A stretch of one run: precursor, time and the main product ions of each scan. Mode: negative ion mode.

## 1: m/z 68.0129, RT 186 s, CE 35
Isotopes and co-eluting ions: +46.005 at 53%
50.002, 35%;
65.997, 2%;
68.013, 100%

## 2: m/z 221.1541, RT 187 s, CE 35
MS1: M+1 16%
56.995, 1%;
57.892, 1%;
67.018, 1%;
72.041, 1%;
75.072, 1%;
75.076, 1%;
79.956, 1%;
86.104, 1%;
114.937, 1%;
123.011, 5%;
164.083, 1%;
186.829, 1%;
192.918, 1%;
207.138, 2%;
221.154, 100%

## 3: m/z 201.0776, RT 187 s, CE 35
54.010, 33%;
65.013, 45%;
71.975, 36%;
71.990, 37%;
82.040, 64%;
87.055, 51%;
90.037, 30%;
116.927, 100%;
120.043, 29%;
128.063, 30%;
132.055, 31%;
137.034, 57%;
159.067, 47%;
174.066, 86%;
174.078, 71%;
201.077, 95%

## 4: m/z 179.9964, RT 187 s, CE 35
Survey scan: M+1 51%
61.987, 6%;
74.993, 29%;
78.985, 11%;
79.956, 9%;
80.964, 12%;
95.975, 6%;
123.011, 11%;
136.007, 7%;
136.991, 12%;
137.096, 4%;
138.910, 6%;
140.965, 13%;
143.112, 4%;
156.920, 8%;
158.975, 5%;
179.997, 100%

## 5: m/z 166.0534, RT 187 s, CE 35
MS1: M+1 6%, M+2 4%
79.956, 47%;
80.964, 4%;
166.054, 100%

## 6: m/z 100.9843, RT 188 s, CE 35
53.973, 33%;
56.995, 88%;
57.903, 35%;
58.029, 100%;
59.007, 40%;
60.992, 46%;
67.983, 34%;
69.093, 44%;
74.993, 89%;
84.950, 84%;
87.894, 39%

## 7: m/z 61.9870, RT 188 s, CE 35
60.992, 1%;
61.987, 100%;
61.995, 25%

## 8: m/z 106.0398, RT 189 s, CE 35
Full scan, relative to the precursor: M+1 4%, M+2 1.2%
59.995, 1%;
64.018, 11%;
65.013, 15%;
106.040, 100%

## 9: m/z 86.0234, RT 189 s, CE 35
67.783, 7%;
68.816, 6%;
75.311, 7%;
75.863, 7%;
78.128, 8%;
86.024, 100%

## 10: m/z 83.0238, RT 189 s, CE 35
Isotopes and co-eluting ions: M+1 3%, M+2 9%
56.000, 1%;
65.013, 1%;
83.024, 100%

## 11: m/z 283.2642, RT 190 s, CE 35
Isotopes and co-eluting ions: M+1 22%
265.073, 1%;
283.264, 100%

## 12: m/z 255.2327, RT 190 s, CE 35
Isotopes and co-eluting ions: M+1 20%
215.744, 1%;
255.233, 100%

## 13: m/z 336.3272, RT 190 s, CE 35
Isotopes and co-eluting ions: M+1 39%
53.907, 2%;
58.029, 6%;
71.999, 2%;
123.011, 7%;
124.014, 2%;
125.007, 3%;
201.898, 2%;
222.165, 2%;
222.175, 2%;
254.907, 2%;
268.166, 2%;
274.880, 4%;
277.221, 2%;
318.888, 3%;
336.327, 100%

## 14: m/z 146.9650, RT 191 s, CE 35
61.987, 100%;
105.045, 7%;
119.024, 4%;
133.038, 6%

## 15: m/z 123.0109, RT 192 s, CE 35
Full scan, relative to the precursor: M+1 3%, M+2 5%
79.956, 94%;
123.011, 100%

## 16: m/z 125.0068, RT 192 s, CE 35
81.952, 79%;
81.960, 14%;
125.007, 100%

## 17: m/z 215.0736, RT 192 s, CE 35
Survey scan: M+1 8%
65.957, 11%;
66.965, 22%;
92.049, 3%;
93.053, 4%;
138.039, 3%;
139.042, 1%;
142.996, 3%;
144.000, 5%;
144.008, 6%;
147.100, 8%;
149.116, 13%;
158.008, 2%;
159.011, 2%;
171.019, 1%;
215.074, 100%

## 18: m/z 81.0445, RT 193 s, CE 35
64.018, 5%;
65.013, 18%;
81.045, 100%

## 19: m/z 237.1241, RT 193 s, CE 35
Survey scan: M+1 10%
68.922, 1%;
75.077, 1%;
94.097, 1%;
106.849, 1%;
109.989, 1%;
123.011, 2%;
127.885, 1%;
150.128, 1%;
185.084, 1%;
193.134, 6%;
210.078, 1%;
230.916, 1%;
237.124, 100%

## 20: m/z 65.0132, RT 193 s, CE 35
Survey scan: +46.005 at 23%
64.006, 2%;
64.969, 1%;
65.013, 100%

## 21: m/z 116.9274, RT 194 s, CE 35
73.028, 2%;
90.009, 3%;
99.925, 19%;
116.927, 100%

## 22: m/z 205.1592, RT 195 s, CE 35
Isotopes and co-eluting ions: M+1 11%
56.995, 3%;
59.984, 1%;
166.054, 2%;
189.128, 1%;
205.159, 100%

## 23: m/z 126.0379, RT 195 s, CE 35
50.076, 14%;
55.042, 14%;
57.081, 14%;
75.886, 15%;
81.952, 69%;
82.029, 14%;
82.878, 13%;
126.038, 100%

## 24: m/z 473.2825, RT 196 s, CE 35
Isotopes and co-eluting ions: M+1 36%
55.928, 1%;
61.044, 1%;
64.049, 1%;
68.905, 1%;
68.972, 1%;
71.901, 1%;
106.137, 1%;
123.011, 6%;
205.159, 6%;
215.946, 1%;
227.043, 1%;
273.136, 1%;
293.240, 1%;
363.904, 1%;
457.251, 4%;
473.283, 100%

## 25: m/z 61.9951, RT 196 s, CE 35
61.987, 100%;
61.995, 24%

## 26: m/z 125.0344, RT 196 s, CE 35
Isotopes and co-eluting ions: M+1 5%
81.952, 100%;
125.035, 90%

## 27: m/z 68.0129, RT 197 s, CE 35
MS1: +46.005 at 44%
50.002, 40%;
65.997, 3%;
68.013, 100%

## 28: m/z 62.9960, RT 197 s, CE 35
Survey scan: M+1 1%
60.992, 1%;
62.996, 100%

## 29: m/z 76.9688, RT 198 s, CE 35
59.966, 4%;
59.984, 8%;
76.969, 100%

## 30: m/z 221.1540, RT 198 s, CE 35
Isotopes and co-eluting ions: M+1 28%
55.909, 1%;
56.995, 1%;
59.984, 1%;
65.981, 1%;
70.002, 1%;
72.090, 1%;
79.956, 1%;
85.919, 1%;
93.001, 1%;
118.954, 1%;
121.028, 1%;
123.011, 9%;
127.075, 1%;
207.139, 1%;
215.061, 1%;
219.184, 1%;
219.197, 2%;
221.154, 100%

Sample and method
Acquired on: Q Exactive
Run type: standard
Material: standard mix of compounds in water
Method: HILIC negative mode DDA
This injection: sample source: Standards; chromatography: HILIC; SeQuant ZIC- pHILIC (150 x 2.1mm,5um)
Title: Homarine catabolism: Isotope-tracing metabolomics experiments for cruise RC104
